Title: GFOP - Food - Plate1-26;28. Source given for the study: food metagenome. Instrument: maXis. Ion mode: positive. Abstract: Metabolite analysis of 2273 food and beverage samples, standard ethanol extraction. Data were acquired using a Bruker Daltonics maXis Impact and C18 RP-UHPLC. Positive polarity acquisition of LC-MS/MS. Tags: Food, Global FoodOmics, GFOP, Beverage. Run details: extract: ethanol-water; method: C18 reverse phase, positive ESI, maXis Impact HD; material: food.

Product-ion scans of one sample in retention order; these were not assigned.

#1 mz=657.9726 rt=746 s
#mass/charge | Abund
438.2964 | 999
554.3898 | 714
395.2621 | 699
511.3444 | 647
540.3790 | 613
424.2771 | 546
583.4086 | 492
380.2573 | 487
482.3266 | 475
409.2781 | 465
453.3110 | 445
467.3260 | 436
569.3877 | 421
598.4086 | 413
656.4519 | 401
447.3011 | 377
496.3400 | 374
117.0915 | 367
525.8684 | 367
554.8890 | 364
621.4336 | 337
612.4340 | 312
526.3657 | 300
627.4298 | 298
389.2646 | 293
361.2277 | 285
525.3498 | 278
563.3783 | 276

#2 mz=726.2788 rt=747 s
#mass/charge | Abund
438.2970 | 999
467.3218 | 969
496.3431 | 956
554.3843 | 876
380.2573 | 758
447.2967 | 756
505.3391 | 656
496.8456 | 619
621.4188 | 619
706.4945 | 590
706.7437 | 584
525.3642 | 583
409.2782 | 572
679.4673 | 539
117.0924 | 521
583.4132 | 513
418.2638 | 506
175.1394 | 501
467.8205 | 490
554.8857 | 486
389.2460 | 448
525.8687 | 445
438.8028 | 440
563.3882 | 438
441.2910 | 415
133.0885 | 413
697.4545 | 399
641.4497 | 397

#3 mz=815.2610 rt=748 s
#mass/charge | Abund
467.3205 | 999
438.3000 | 875
496.3431 | 803
525.3647 | 799
409.2765 | 621
554.3849 | 588
583.4073 | 548
380.2545 | 500
117.0934 | 480
505.3492 | 460
612.4297 | 435
447.3041 | 434
467.8221 | 431
496.8452 | 422
186.1294 | 414
175.1378 | 404
795.5657 | 403
525.8644 | 379
679.4834 | 363
641.4490 | 362
737.5215 | 357
554.8904 | 337
563.3912 | 300
621.4339 | 293
233.1801 | 290
389.2627 | 267
351.2345 | 265
583.9100 | 264

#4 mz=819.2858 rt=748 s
#mass/charge | Abund
467.3196 | 999
496.3418 | 835
438.2981 | 776
554.3858 | 737
525.3639 | 721
409.2769 | 639
583.4061 | 542
467.8219 | 475
612.4291 | 460
496.8453 | 433
525.8661 | 430
380.2559 | 387
438.7999 | 387
795.5652 | 386
554.8875 | 364
447.3037 | 345
679.4781 | 344
583.9084 | 344
737.5220 | 339
612.9313 | 329
117.0937 | 327
641.4503 | 326
505.3474 | 304
621.4327 | 279
175.1363 | 264
186.1284 | 255
389.2605 | 255
563.3896 | 253

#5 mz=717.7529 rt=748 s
#mass/charge | Abund
717.7514 | 999
525.3632 | 50
541.3602 | 42
657.4434 | 39
438.2982 | 38
467.3197 | 38
409.2773 | 38
554.3857 | 37
117.0940 | 36
380.2555 | 35
496.3416 | 30
686.4684 | 29
512.3367 | 28
186.1281 | 27
396.2473 | 27
389.2614 | 26
612.4245 | 26
583.4058 | 25
570.3818 | 25
548.3722 | 24
599.4019 | 24
679.4745 | 24
496.8444 | 24
175.1368 | 24
525.8673 | 23
409.7792 | 23
576.3983 | 23
583.9103 | 23

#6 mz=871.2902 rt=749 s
#mass/charge | Abund
871.2880 | 999
822.5886 | 113
822.2540 | 86
822.9250 | 62
868.1001 | 52
823.2566 | 47
453.3049 | 46
496.3433 | 46
482.3284 | 45
424.2837 | 44
867.8492 | 43
554.3840 | 43
540.3680 | 41
868.3489 | 39
598.4100 | 38
511.3495 | 37
117.0934 | 36
467.3201 | 34
438.2994 | 34
409.2760 | 33
598.9167 | 33
656.4586 | 30
395.2602 | 29
853.6060 | 29
511.8516 | 28
525.3691 | 28
172.1140 | 27
175.1356 | 24

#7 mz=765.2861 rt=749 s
#mass/charge | Abund
765.2851 | 999
762.0300 | 151
761.7795 | 138
762.2827 | 103
728.5131 | 62
763.3168 | 58
762.5274 | 58
729.0054 | 57
728.7556 | 57
117.0947 | 49
761.5361 | 46
613.4224 | 40
519.3480 | 38
453.3047 | 37
410.2695 | 37
751.0202 | 36
417.2751 | 34
729.5082 | 33
133.0897 | 32
739.5065 | 32
577.3884 | 32
750.7755 | 31
525.3651 | 31
664.4572 | 30
403.2602 | 30
729.2670 | 30
511.3498 | 28
454.3015 | 28

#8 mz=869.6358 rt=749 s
#mass/charge | Abund
822.5897 | 999
822.9276 | 768
822.2549 | 751
823.2576 | 631
569.3940 | 474
868.1040 | 455
511.3468 | 410
467.3223 | 403
540.3710 | 401
867.5991 | 397
867.8490 | 383
453.3048 | 380
496.3440 | 364
424.2849 | 340
186.1299 | 336
583.4051 | 330
157.1273 | 328
482.3260 | 324
395.2585 | 322
438.3017 | 308
233.1825 | 304
117.0950 | 301
525.3632 | 298
409.2789 | 281
598.4133 | 271
554.3835 | 268
540.8727 | 264
825.5797 | 256

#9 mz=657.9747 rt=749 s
#mass/charge | Abund
467.3223 | 999
583.4010 | 843
424.2853 | 765
467.8231 | 736
554.3882 | 736
511.3394 | 728
525.3655 | 658
525.8650 | 650
395.2587 | 647
540.3722 | 583
453.3047 | 580
482.3248 | 580
540.8734 | 572
409.2746 | 569
438.2984 | 556
447.3014 | 521
569.3931 | 510
656.4671 | 489
651.4520 | 473
496.3468 | 457
598.9094 | 457
583.9088 | 446
569.9011 | 443
351.2376 | 424
612.4258 | 392
652.4529 | 390
438.7994 | 384
496.8454 | 381

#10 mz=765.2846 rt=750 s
#mass/charge | Abund
765.2822 | 999
762.0298 | 140
761.7747 | 111
728.7603 | 85
729.0124 | 80
728.5137 | 60
762.2781 | 54
417.2761 | 45
504.3391 | 45
475.3191 | 44
99.0832 | 43
446.2989 | 43
763.7199 | 41
751.0253 | 41
620.4211 | 41
175.1358 | 40
548.3680 | 39
117.0930 | 39
737.5071 | 38
762.5315 | 38
650.4406 | 37
577.3920 | 36
763.3154 | 36
761.5347 | 34
389.2452 | 32
555.3761 | 32
490.3175 | 31
606.4068 | 30

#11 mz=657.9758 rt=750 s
#mass/charge | Abund
467.3219 | 999
525.3558 | 866
482.3257 | 863
540.3704 | 719
395.2635 | 705
447.3049 | 691
419.2703 | 674
496.3416 | 665
511.8506 | 648
554.3898 | 631
569.8964 | 628
569.3907 | 622
380.2524 | 617
424.2829 | 614
656.2049 | 603
477.3134 | 555
651.4454 | 521
511.3569 | 507
117.0945 | 492
438.2890 | 492
438.8033 | 492
621.4320 | 490
467.8195 | 478
175.1373 | 475
453.3123 | 467
583.4094 | 461
598.4169 | 447
627.4432 | 447

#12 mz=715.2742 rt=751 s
#mass/charge | Abund
409.2758 | 999
554.3873 | 990
496.3434 | 946
525.3644 | 925
467.3177 | 859
541.3593 | 802
438.2949 | 794
583.4045 | 732
599.4073 | 653
496.8428 | 637
465.3121 | 600
425.2754 | 587
467.8229 | 587
525.8605 | 585
612.4284 | 584
396.2493 | 579
438.8033 | 578
670.9705 | 556
686.4630 | 545
657.4495 | 532
483.3144 | 526
402.2700 | 502
554.8880 | 500
628.4294 | 482
628.9298 | 480
409.7805 | 471
446.2959 | 471
447.3073 | 466

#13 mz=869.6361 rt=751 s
#mass/charge | Abund
822.5879 | 999
822.9249 | 541
822.2558 | 479
569.3939 | 391
424.2817 | 344
540.3727 | 343
117.0945 | 316
867.8522 | 311
496.3405 | 310
525.3602 | 298
482.3296 | 291
823.2547 | 274
868.0939 | 269
438.2986 | 262
627.4323 | 242
482.8288 | 227
554.3858 | 227
496.8401 | 220
511.3453 | 216
467.3219 | 210
598.4141 | 209
175.1377 | 207
453.3055 | 205
867.6002 | 192
233.1818 | 191
679.4788 | 190
395.2608 | 189
795.5632 | 185

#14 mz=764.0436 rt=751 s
#mass/charge | Abund
761.7779 | 999
762.2789 | 823
761.5319 | 754
762.0323 | 484
728.7567 | 454
728.5018 | 394
729.2612 | 376
635.4342 | 301
599.4033 | 277
117.0939 | 266
175.1382 | 264
504.3371 | 264
606.4070 | 263
729.0061 | 248
157.1257 | 245
497.3289 | 244
562.3789 | 236
454.2888 | 224
540.3701 | 224
541.3589 | 219
762.5338 | 218
438.2978 | 211
613.4164 | 211
548.3647 | 207
584.4051 | 207
417.2714 | 206
446.2940 | 204
743.5263 | 201

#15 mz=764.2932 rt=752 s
#mass/charge | Abund
761.7766 | 999
728.7583 | 732
761.5287 | 666
762.0352 | 661
117.0941 | 547
729.0089 | 530
417.2724 | 437
157.1272 | 419
175.1357 | 400
475.3157 | 390
446.2961 | 366
729.2689 | 361
99.0821 | 359
133.0887 | 359
504.3399 | 356
729.5010 | 347
562.3835 | 342
762.2762 | 342
762.5352 | 329
750.7749 | 318
410.2682 | 297
664.4539 | 297
598.4037 | 288
728.5054 | 280
469.3079 | 270
563.3787 | 261
642.4478 | 255
526.3484 | 253

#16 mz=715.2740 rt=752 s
#mass/charge | Abund
438.2986 | 999
525.3639 | 993
380.2569 | 939
467.3216 | 924
496.3412 | 920
583.4083 | 769
554.3851 | 735
570.3771 | 680
409.2800 | 660
454.2886 | 607
628.4254 | 597
525.8659 | 575
583.9078 | 569
175.1365 | 566
711.4690 | 547
657.4451 | 535
679.4827 | 500
512.3405 | 495
541.3577 | 495
396.2555 | 468
496.8464 | 454
409.7740 | 449
695.7350 | 443
570.8873 | 442
554.8901 | 437
670.4738 | 433
431.2912 | 427
465.3084 | 425

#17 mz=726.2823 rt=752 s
#mass/charge | Abund
525.3638 | 999
438.2993 | 870
496.3454 | 851
409.2763 | 837
706.7491 | 783
467.3218 | 722
706.9980 | 677
496.8445 | 634
612.4260 | 634
679.4778 | 594
583.4086 | 589
563.3810 | 579
554.3797 | 573
706.4901 | 532
380.2539 | 498
438.8022 | 477
621.4236 | 470
447.2997 | 469
117.0931 | 464
650.4384 | 456
708.4825 | 455
175.1365 | 430
525.8716 | 430
389.2463 | 429
554.8849 | 424
612.9310 | 408
505.3320 | 400
592.3939 | 399

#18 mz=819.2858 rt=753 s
#mass/charge | Abund
467.3209 | 999
438.2978 | 939
496.3427 | 939
525.3642 | 917
554.3856 | 697
409.2769 | 695
612.4286 | 578
583.4069 | 564
496.8435 | 540
554.8877 | 522
525.8658 | 515
467.8219 | 506
737.5223 | 495
795.5651 | 451
447.3048 | 430
380.2547 | 423
583.9085 | 407
679.4755 | 393
117.0937 | 377
438.8006 | 375
409.7798 | 365
641.4486 | 360
621.4355 | 337
612.9289 | 332
389.2604 | 323
186.1280 | 322
351.2339 | 315
505.3479 | 313

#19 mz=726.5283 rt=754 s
#mass/charge | Abund
467.3195 | 999
706.7463 | 992
438.3012 | 970
706.9926 | 927
496.3407 | 738
554.3856 | 716
409.2753 | 644
525.3634 | 622
380.2557 | 609
505.3302 | 574
583.9083 | 557
563.3782 | 544
447.3001 | 528
467.8229 | 525
612.4277 | 524
706.4996 | 517
583.4082 | 506
621.4196 | 446
525.8651 | 438
389.2611 | 422
496.8397 | 422
679.4697 | 418
650.4379 | 373
708.4919 | 365
554.8892 | 355
438.8008 | 354
175.1349 | 352
409.7792 | 343

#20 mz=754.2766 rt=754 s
#mass/charge | Abund
754.2753 | 999
751.0218 | 285
750.7684 | 260
751.2726 | 130
751.5157 | 98
717.7590 | 92
739.7668 | 91
750.5167 | 81
717.5024 | 78
718.0057 | 78
740.0075 | 72
739.5228 | 52
740.2675 | 50
490.3232 | 44
446.2913 | 39
417.2751 | 39
388.2567 | 34
718.2605 | 34
751.7834 | 34
410.2692 | 34
526.3550 | 33
99.0818 | 32
461.3009 | 32
475.3225 | 32
175.1368 | 31
511.3542 | 31
555.3787 | 30
693.9810 | 30

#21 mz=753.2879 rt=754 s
#mass/charge | Abund
750.7731 | 999
751.0232 | 619
751.2745 | 610
750.5234 | 510
751.5269 | 310
717.7474 | 206
718.0060 | 204
740.0110 | 178
751.7739 | 134
717.5019 | 126
739.7637 | 116
740.2618 | 116
117.0938 | 113
591.4012 | 107
739.5168 | 105
475.3100 | 103
388.2529 | 102
533.3602 | 101
497.3332 | 93
504.3406 | 93
468.3119 | 91
718.2498 | 90
432.2861 | 80
555.3842 | 80
707.0058 | 80
475.8089 | 76
505.3378 | 76
446.3027 | 75

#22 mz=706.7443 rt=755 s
#mass/charge | Abund
706.7437 | 999
554.3835 | 56
467.3242 | 51
409.2787 | 50
496.3450 | 46
525.3651 | 41
438.2929 | 36
490.3250 | 34
117.0936 | 31
525.8611 | 28
583.4022 | 28
175.1369 | 27
489.3292 | 27
115.0770 | 27
554.8881 | 27
431.2829 | 26
496.8468 | 26
519.3475 | 24
583.9070 | 24
467.8218 | 24
313.2090 | 23
461.3020 | 23
606.9182 | 23
664.4529 | 22
186.1291 | 22
670.4720 | 22
547.3715 | 21
548.3687 | 21

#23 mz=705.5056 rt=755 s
#mass/charge | Abund
525.3631 | 999
467.3206 | 930
438.3009 | 749
554.3887 | 730
577.3918 | 717
583.4056 | 689
525.8611 | 629
612.4257 | 608
664.4562 | 557
409.7737 | 549
403.2594 | 548
409.2749 | 512
496.3394 | 503
380.2556 | 489
548.8677 | 489
555.3815 | 489
612.9368 | 472
679.4747 | 472
447.3049 | 458
99.0827 | 450
496.8369 | 450
606.4113 | 444
635.4361 | 438
667.4396 | 424
519.3451 | 419
583.9080 | 415
373.2419 | 413
461.3027 | 413

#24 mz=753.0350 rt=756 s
#mass/charge | Abund
750.7695 | 999
751.0202 | 894
750.5159 | 649
751.2760 | 597
717.7490 | 399
751.5193 | 312
718.0015 | 219
739.7643 | 204
717.4946 | 195
117.0934 | 179
504.3247 | 162
446.2964 | 150
739.5031 | 149
718.2440 | 142
497.3294 | 138
740.0128 | 129
157.1275 | 123
577.3884 | 121
475.3146 | 120
598.4194 | 113
175.1337 | 112
584.3929 | 107
511.3414 | 105
467.3174 | 103
381.2550 | 100
173.1004 | 96
455.3037 | 96
554.3833 | 95

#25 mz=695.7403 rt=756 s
#mass/charge | Abund
695.7371 | 999
554.3848 | 59
467.3228 | 45
410.2637 | 36
525.3631 | 34
402.2648 | 33
511.3492 | 32
692.2300 | 32
468.3105 | 30
409.2811 | 29
598.9156 | 28
583.9075 | 28
343.2154 | 27
439.2854 | 27
497.3358 | 27
613.4153 | 26
681.2227 | 26
380.2567 | 25
505.3439 | 25
555.3808 | 25
117.0924 | 25
460.3087 | 24
482.3244 | 24
496.3438 | 24
692.7363 | 24
466.3155 | 24
526.3640 | 23
584.8949 | 23

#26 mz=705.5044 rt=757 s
#mass/charge | Abund
496.3437 | 999
438.2982 | 964
467.3206 | 932
525.3623 | 872
583.4041 | 834
554.3843 | 736
667.4371 | 707
461.3003 | 681
175.1359 | 635
403.2578 | 626
490.3255 | 596
606.4064 | 584
117.0919 | 573
496.8400 | 560
432.2813 | 556
435.2878 | 543
641.4453 | 524
489.3284 | 502
612.4282 | 500
389.2611 | 489
380.2563 | 484
612.9294 | 484
605.4163 | 467
583.9093 | 460
519.3481 | 459
438.7966 | 453
548.3678 | 453
554.8907 | 453

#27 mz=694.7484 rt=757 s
#mass/charge | Abund
518.3503 | 999
467.3116 | 991
554.3807 | 797
525.8599 | 789
117.0937 | 747
692.4794 | 739
409.2753 | 720
424.2757 | 701
576.3930 | 667
526.3597 | 656
381.2451 | 599
395.2621 | 599
439.2916 | 579
468.3176 | 579
620.4249 | 572
482.3264 | 538
598.4002 | 530
555.3912 | 522
380.2625 | 519
583.4081 | 519
642.4539 | 515
642.9374 | 515
583.9034 | 511
511.3491 | 507
525.3597 | 503
554.8801 | 488
569.3887 | 488
175.1371 | 484

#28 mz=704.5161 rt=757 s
#mass/charge | Abund
496.3423 | 999
554.3802 | 928
525.3608 | 836
467.3156 | 730
490.3279 | 704
438.2949 | 697
431.2843 | 669
496.8458 | 663
461.3031 | 657
612.4239 | 651
380.2518 | 637
432.2827 | 619
519.3482 | 613
403.2602 | 611
409.2808 | 611
374.2396 | 589
489.3245 | 537
467.8191 | 534
548.3668 | 522
612.9285 | 518
635.4285 | 517
117.0924 | 505
389.2611 | 472
664.4478 | 469
641.4457 | 462
606.4142 | 460
634.4396 | 459
469.9804 | 457

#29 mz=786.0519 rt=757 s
#mass/charge | Abund
765.5339 | 999
765.7834 | 803
765.2748 | 722
409.2769 | 561
117.0936 | 524
496.3378 | 482
525.3615 | 427
175.1375 | 425
612.4289 | 391
583.4084 | 379
496.8454 | 376
467.8252 | 331
554.3868 | 330
115.0757 | 323
670.4742 | 304
737.5234 | 297
641.4509 | 295
743.5215 | 292
558.0356 | 289
766.0385 | 281
186.1261 | 280
461.2965 | 280
621.4253 | 280
438.2934 | 270
784.5455 | 265
612.9400 | 262
754.2802 | 261
699.4915 | 259

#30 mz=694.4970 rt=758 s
#mass/charge | Abund
467.3176 | 999
117.0943 | 898
409.2753 | 873
525.3619 | 855
583.4031 | 803
439.2929 | 741
460.3129 | 708
496.3399 | 708
410.2662 | 680
554.3775 | 677
584.3950 | 674
468.3155 | 665
447.3030 | 634
555.3759 | 598
438.2873 | 585
526.3537 | 530
467.8278 | 515
389.2567 | 502
642.4443 | 500
496.8458 | 496
381.2394 | 475
670.4687 | 475
613.4221 | 472
497.3329 | 466
692.2406 | 463
692.4828 | 460
681.4672 | 447
670.9688 | 444

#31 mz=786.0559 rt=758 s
#mass/charge | Abund
765.5332 | 999
765.7824 | 985
765.2839 | 937
583.4061 | 662
438.2950 | 650
409.2769 | 632
525.3629 | 537
612.4304 | 452
467.3184 | 435
728.5093 | 414
766.0381 | 372
489.3362 | 360
117.0962 | 331
438.8044 | 328
460.3077 | 319
554.3802 | 314
518.3550 | 311
743.5226 | 308
504.6604 | 301
157.1241 | 289
737.5186 | 287
496.3485 | 286
612.9286 | 278
757.4744 | 278
670.4631 | 270
525.8593 | 269
175.1349 | 263
641.3871 | 263

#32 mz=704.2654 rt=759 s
#mass/charge | Abund
525.3602 | 999
496.3354 | 974
438.2980 | 959
432.2812 | 932
554.3866 | 895
519.3482 | 839
577.3856 | 811
409.2728 | 733
583.4062 | 713
548.3625 | 704
467.3188 | 643
490.3238 | 624
117.0937 | 595
380.2537 | 592
635.9326 | 576
447.3018 | 560
431.2885 | 557
606.4153 | 542
151.0893 | 522
469.9820 | 512
547.3803 | 498
461.3066 | 477
554.8810 | 476
549.3710 | 472
670.4738 | 469
612.9286 | 468
403.2560 | 456
461.8037 | 453

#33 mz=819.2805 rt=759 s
#mass/charge | Abund
467.3197 | 999
496.3413 | 877
438.2989 | 864
525.3629 | 839
554.3832 | 740
409.2767 | 661
583.4061 | 527
496.8431 | 491
525.8641 | 488
380.2557 | 488
612.4271 | 453
737.5197 | 449
641.4491 | 414
447.3026 | 413
795.5673 | 406
554.8851 | 400
467.8198 | 400
438.8001 | 389
175.1369 | 385
409.7773 | 356
389.2596 | 348
679.4753 | 332
583.9106 | 307
117.0937 | 304
612.9303 | 267
621.4322 | 266
563.3893 | 251
380.7579 | 241

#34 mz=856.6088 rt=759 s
#mass/charge | Abund
856.6089 | 999
853.6064 | 44
489.3310 | 44
576.3962 | 41
460.3132 | 36
496.3402 | 36
605.4161 | 34
489.8392 | 34
438.2945 | 34
431.2912 | 32
409.2750 | 32
525.3671 | 32
583.4064 | 31
447.2992 | 31
467.3163 | 31
518.3516 | 29
496.8410 | 27
547.8762 | 26
99.0820 | 26
117.0932 | 26
402.2693 | 25
186.1273 | 25
854.6001 | 25
563.3894 | 25
505.3454 | 24
547.3751 | 24
737.5211 | 24
175.1358 | 24

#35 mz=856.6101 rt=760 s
#mass/charge | Abund
856.6102 | 999
496.3392 | 44
409.2783 | 44
547.3763 | 42
605.4182 | 39
467.3194 | 38
853.6058 | 37
489.3340 | 36
402.2693 | 33
438.3028 | 33
518.3588 | 33
467.8225 | 33
460.3116 | 33
554.3806 | 32
99.0829 | 30
117.0944 | 29
525.3642 | 29
175.1372 | 29
576.4025 | 28
389.2625 | 28
583.4113 | 27
576.8981 | 27
634.4462 | 26
409.7751 | 25
663.4658 | 24
634.9432 | 24
373.2394 | 24
431.2931 | 24

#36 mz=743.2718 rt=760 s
#mass/charge | Abund
743.2656 | 999
740.0150 | 882
739.7632 | 644
740.2642 | 463
740.5155 | 218
728.7565 | 207
739.5154 | 207
729.0020 | 164
706.7376 | 162
728.5053 | 127
706.9986 | 107
706.4927 | 104
707.2425 | 84
117.0943 | 77
740.7610 | 77
729.2615 | 71
533.3596 | 69
729.5133 | 68
410.2642 | 66
707.5016 | 61
468.3034 | 58
591.4063 | 56
741.5372 | 54
439.2872 | 53
664.4520 | 51
637.4263 | 49
475.3175 | 49
591.9012 | 46

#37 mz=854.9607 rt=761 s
#mass/charge | Abund
496.3444 | 999
518.3533 | 947
438.2980 | 863
467.3196 | 766
431.2896 | 765
547.3768 | 758
460.3136 | 753
489.3345 | 746
409.2786 | 741
117.0939 | 723
576.3965 | 686
186.1291 | 648
525.3586 | 616
402.2659 | 560
605.4198 | 560
554.3816 | 516
583.4069 | 516
835.0778 | 505
812.8151 | 502
834.5787 | 492
373.2449 | 450
157.1234 | 449
839.5851 | 447
795.5621 | 445
380.2535 | 437
208.1423 | 433
525.8649 | 427
583.9093 | 427

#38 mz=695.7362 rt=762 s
#mass/charge | Abund
695.7364 | 999
497.3355 | 41
525.3584 | 40
526.3516 | 39
554.3852 | 39
612.4256 | 37
409.2742 | 36
438.2963 | 35
117.0927 | 34
613.4122 | 34
555.3741 | 33
380.2539 | 32
583.4015 | 32
496.3432 | 32
467.3187 | 28
681.4588 | 28
584.4034 | 28
439.2928 | 27
468.3145 | 27
467.8194 | 26
670.4787 | 26
410.2737 | 25
402.2665 | 24
381.2502 | 24
439.7892 | 23
447.3083 | 22
518.3537 | 22
391.2414 | 22

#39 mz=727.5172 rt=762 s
#mass/charge | Abund
725.8469 | 999
725.5084 | 871
706.9925 | 337
467.3206 | 337
707.2424 | 297
525.3617 | 274
496.3413 | 270
438.2981 | 269
706.7350 | 234
447.2920 | 228
554.3882 | 221
525.8627 | 212
707.4946 | 205
534.3481 | 189
679.4724 | 186
467.8199 | 181
592.3902 | 176
621.4169 | 176
563.3787 | 170
409.2778 | 163
554.8790 | 157
421.9395 | 156
409.7737 | 153
476.3049 | 152
670.4713 | 151
695.4792 | 143
496.8438 | 143
380.2585 | 139

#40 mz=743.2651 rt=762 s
#mass/charge | Abund
743.2673 | 999
740.0132 | 463
739.7675 | 372
740.2616 | 368
706.7460 | 161
740.5229 | 137
739.5142 | 135
729.0093 | 128
728.7578 | 121
706.4971 | 113
728.5049 | 105
117.0944 | 83
707.4896 | 65
417.2727 | 65
729.2587 | 65
706.9998 | 62
740.7687 | 58
439.2848 | 53
453.3065 | 53
707.2391 | 53
482.3144 | 51
388.2505 | 47
446.2992 | 44
468.3069 | 44
649.4547 | 44
475.3162 | 43
395.2607 | 43
584.3920 | 42

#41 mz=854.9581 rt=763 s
#mass/charge | Abund
496.3404 | 999
467.3196 | 963
460.3131 | 824
547.3741 | 736
525.3633 | 732
489.3291 | 660
438.2967 | 650
518.3503 | 570
583.4061 | 523
554.3799 | 519
409.2760 | 506
496.8416 | 483
605.4160 | 481
576.3906 | 470
431.2911 | 468
186.1296 | 462
380.2547 | 460
467.8241 | 460
402.2689 | 449
795.5577 | 437
737.5165 | 427
460.8138 | 413
605.9200 | 411
641.4501 | 411
175.1376 | 410
117.0922 | 406
823.5741 | 398
834.8278 | 391

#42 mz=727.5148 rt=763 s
#mass/charge | Abund
725.5082 | 999
725.8445 | 861
706.9891 | 764
707.2394 | 414
438.2971 | 365
707.4958 | 354
447.2978 | 284
592.3900 | 284
563.3795 | 260
554.3823 | 244
496.3374 | 243
409.2793 | 229
706.7341 | 227
525.3552 | 226
583.4008 | 226
389.2591 | 224
380.2502 | 223
467.3155 | 211
621.4263 | 193
641.9564 | 186
117.0938 | 181
476.3097 | 180
583.9126 | 172
612.9318 | 171
697.4497 | 170
679.4694 | 169
695.9844 | 168
612.4277 | 164

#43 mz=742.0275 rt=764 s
#mass/charge | Abund
740.0126 | 999
739.7620 | 984
739.5131 | 679
740.2667 | 520
740.5146 | 304
706.7471 | 225
728.7550 | 199
706.4893 | 154
467.3130 | 152
706.9929 | 149
410.2692 | 141
417.2726 | 125
562.3879 | 125
728.9973 | 125
707.4964 | 123
475.3130 | 121
613.4126 | 115
591.4059 | 114
525.3663 | 111
671.4681 | 109
424.2868 | 106
504.3445 | 105
526.3531 | 105
496.3459 | 101
388.2479 | 99
446.2961 | 97
533.3535 | 92
729.5134 | 92

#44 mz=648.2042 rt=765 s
#mass/charge | Abund
648.2017 | 999
409.2770 | 69
460.3130 | 65
438.2937 | 57
583.4103 | 52
576.8946 | 44
438.7988 | 43
547.8735 | 42
646.0400 | 38
516.3526 | 37
576.3911 | 35
645.4479 | 35
554.8903 | 34
447.2973 | 33
467.3226 | 33
402.2656 | 32
525.3511 | 32
496.3362 | 31
467.8083 | 31
505.3392 | 30
547.3738 | 30
431.2904 | 30
518.3639 | 30
468.3030 | 29
621.4516 | 29
489.3184 | 27
554.3799 | 27
392.2645 | 26

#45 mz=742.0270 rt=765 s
#mass/charge | Abund
740.0160 | 999
739.7651 | 765
740.2631 | 701
739.5101 | 596
740.5050 | 307
706.9927 | 258
706.7461 | 243
729.0092 | 223
555.3792 | 159
737.5119 | 159
496.3406 | 147
403.2574 | 142
525.3584 | 140
175.1367 | 138
591.4030 | 136
706.4850 | 136
728.7449 | 135
563.3847 | 129
738.5137 | 126
417.2775 | 123
533.3563 | 122
729.5108 | 122
606.4134 | 122
519.3398 | 118
117.0944 | 113
381.2463 | 113
99.0809 | 112
548.3575 | 112

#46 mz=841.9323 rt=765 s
#mass/charge | Abund
841.9323 | 999
822.5842 | 136
822.2500 | 104
438.2961 | 92
496.3400 | 90
822.9194 | 76
525.3580 | 74
467.3180 | 68
823.8175 | 65
583.4083 | 61
554.3848 | 60
823.5696 | 57
117.0940 | 56
409.2752 | 55
824.0632 | 53
380.2551 | 49
823.2520 | 48
467.8181 | 48
583.9075 | 41
612.4253 | 40
737.5189 | 39
824.3199 | 38
157.1239 | 37
233.1798 | 36
351.2310 | 36
554.8820 | 35
496.8407 | 35
525.8672 | 34

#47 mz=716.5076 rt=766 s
#mass/charge | Abund
695.9838 | 999
496.3410 | 923
525.3622 | 883
467.3157 | 879
583.4053 | 844
696.2291 | 804
117.0917 | 795
554.3826 | 783
686.4631 | 780
438.2950 | 768
467.8211 | 707
454.2899 | 644
409.2704 | 637
484.6589 | 631
175.1373 | 616
483.3150 | 574
628.4240 | 566
541.8554 | 559
657.9396 | 557
525.8641 | 547
570.8731 | 541
612.4303 | 522
496.8352 | 511
679.4717 | 509
653.4133 | 498
447.3012 | 486
599.9034 | 477
512.3336 | 473

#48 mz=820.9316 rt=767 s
#mass/charge | Abund
496.3400 | 999
467.3186 | 939
438.2959 | 829
525.3615 | 819
409.2735 | 765
554.3808 | 695
438.7965 | 650
583.4029 | 562
795.5555 | 531
447.2990 | 493
737.5129 | 479
380.2531 | 476
409.7750 | 474
612.4257 | 446
467.8217 | 428
679.4705 | 428
525.8619 | 425
186.1271 | 408
496.8378 | 408
621.4339 | 408
175.1356 | 385
117.0927 | 371
563.3875 | 368
505.3440 | 361
776.5397 | 288
583.9046 | 282
612.9205 | 282
670.4624 | 272

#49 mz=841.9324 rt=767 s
#mass/charge | Abund
841.9306 | 999
822.5842 | 126
467.3167 | 85
525.3643 | 79
496.3421 | 70
822.2472 | 67
409.2751 | 66
824.0733 | 65
438.2973 | 60
583.4046 | 59
467.8185 | 57
554.3811 | 54
795.5611 | 48
822.9169 | 47
496.8437 | 45
554.8803 | 44
117.0940 | 44
525.8611 | 44
186.1280 | 43
824.3152 | 43
447.2999 | 41
583.8998 | 41
823.2530 | 36
409.7797 | 36
380.2500 | 35
823.8180 | 35
737.5181 | 35
670.4662 | 33

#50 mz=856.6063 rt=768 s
#mass/charge | Abund
856.6054 | 999
467.3166 | 56
489.3321 | 49
438.2961 | 41
547.3727 | 39
431.2854 | 37
525.3616 | 36
409.2723 | 33
157.1245 | 33
576.3954 | 33
460.3126 | 33
518.3535 | 32
518.8585 | 31
496.3408 | 30
612.4255 | 29
175.1366 | 28
605.4177 | 27
554.3811 | 27
525.8660 | 26
583.4071 | 26
496.8408 | 25
547.8784 | 24
583.9040 | 24
402.2674 | 23
853.5964 | 22
438.7999 | 22
380.2551 | 22
634.4366 | 22

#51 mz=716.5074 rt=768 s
#mass/charge | Abund
467.3175 | 999
496.3387 | 899
409.2751 | 808
438.2964 | 788
695.9886 | 749
554.3813 | 718
583.4032 | 550
657.9427 | 511
117.0941 | 503
525.3596 | 503
380.2524 | 458
425.2655 | 456
496.8405 | 456
696.2354 | 451
696.4836 | 441
454.2901 | 429
541.8529 | 429
570.3762 | 424
233.1791 | 406
396.2502 | 404
570.8778 | 374
612.4275 | 365
563.3843 | 362
512.3309 | 360
583.9088 | 357
612.9225 | 355
173.1011 | 352
483.3158 | 350
